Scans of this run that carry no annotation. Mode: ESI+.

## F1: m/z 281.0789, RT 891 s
- DOMINANT, 33-100%: 281.080
- INTERMEDIATE, 8-33%: 84.961, 115.958, 167.919, 213.055, 216.027, 236.877, 241.882, 258.077, 259.895

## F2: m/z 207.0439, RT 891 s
- DOMINANT, 33-100%: 84.960, 125.986, 143.996, 200.048, 205.044, 207.045
- INTERMEDIATE, 8-33%: 102.969, 128.950, 162.012, 193.053

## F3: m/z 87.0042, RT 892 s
- DOMINANT, 33-100%: 78.000, 84.016, 87.004
- INTERMEDIATE, 8-33%: 81.938, 82.995

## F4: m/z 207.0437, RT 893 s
- DOMINANT, 33-100%: 84.960, 125.988, 143.996, 146.959, 184.953, 200.046, 207.041
- INTERMEDIATE, 8-33%: 128.951, 148.963, 175.023

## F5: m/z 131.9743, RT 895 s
- DOMINANT, 33-100%: 86.097, 90.902, 122.019
- INTERMEDIATE, 8-33%: 88.012, 89.001, 89.939, 104.007, 108.915, 117.936, 123.969

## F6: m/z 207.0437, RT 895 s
- DOMINANT, 33-100%: 84.959, 125.004, 125.988, 128.953, 143.998, 162.009, 185.059, 186.029, 187.035, 207.047

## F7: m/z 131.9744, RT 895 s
- DOMINANT, 33-100%: 86.097, 121.965, 122.018
- INTERMEDIATE, 8-33%: 88.013, 90.904, 99.003, 104.012, 109.021, 113.965, 116.975

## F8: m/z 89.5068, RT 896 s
- DOMINANT, 33-100%: 87.004
- INTERMEDIATE, 8-33%: 77.999
- MINOR, 0-8%: 82.996

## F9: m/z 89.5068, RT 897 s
- DOMINANT, 33-100%: 87.004
- INTERMEDIATE, 8-33%: 77.998, 82.997
- MINOR, 0-8%: 86.006, 88.005

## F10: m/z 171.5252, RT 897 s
- DOMINANT, 33-100%: 132.004, 150.015
- INTERMEDIATE, 8-33%: 84.938, 112.956, 125.097, 130.968, 131.932, 141.961, 148.018, 148.977

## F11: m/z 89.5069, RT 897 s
- DOMINANT, 33-100%: 87.004
- INTERMEDIATE, 8-33%: 77.999, 82.997, 86.007
- MINOR, 0-8%: 77.003, 81.937, 88.005

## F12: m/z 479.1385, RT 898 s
- DOMINANT, 33-100%: 251.068
- INTERMEDIATE, 8-33%: 252.071, 269.079
- MINOR, 0-8%: 213.055, 243.067, 371.105

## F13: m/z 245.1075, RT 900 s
- DOMINANT, 33-100%: 189.054, 243.067, 243.102
- INTERMEDIATE, 8-33%: 103.055, 128.061, 131.050, 187.042, 190.055, 201.056
- MINOR, 0-8%: 129.068

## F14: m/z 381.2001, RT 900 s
- DOMINANT, 33-100%: 313.144, 371.103
- INTERMEDIATE, 8-33%: 215.039, 255.099, 257.082, 314.147
- MINOR, 0-8%: 84.960, 286.053, 362.103, 378.042

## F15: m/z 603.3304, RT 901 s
- DOMINANT, 33-100%: 345.241, 349.142
- INTERMEDIATE, 8-33%: 213.054, 243.176, 346.242
- MINOR, 0-8%: 125.059, 228.080, 243.063, 281.075, 350.134

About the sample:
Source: Citrus sinensis
Mass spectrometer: maXis 4G
Preparation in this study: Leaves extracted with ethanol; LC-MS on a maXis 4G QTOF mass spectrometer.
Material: leaf
Method: maXis 4G LC-MS
Extract: ethanol
Study: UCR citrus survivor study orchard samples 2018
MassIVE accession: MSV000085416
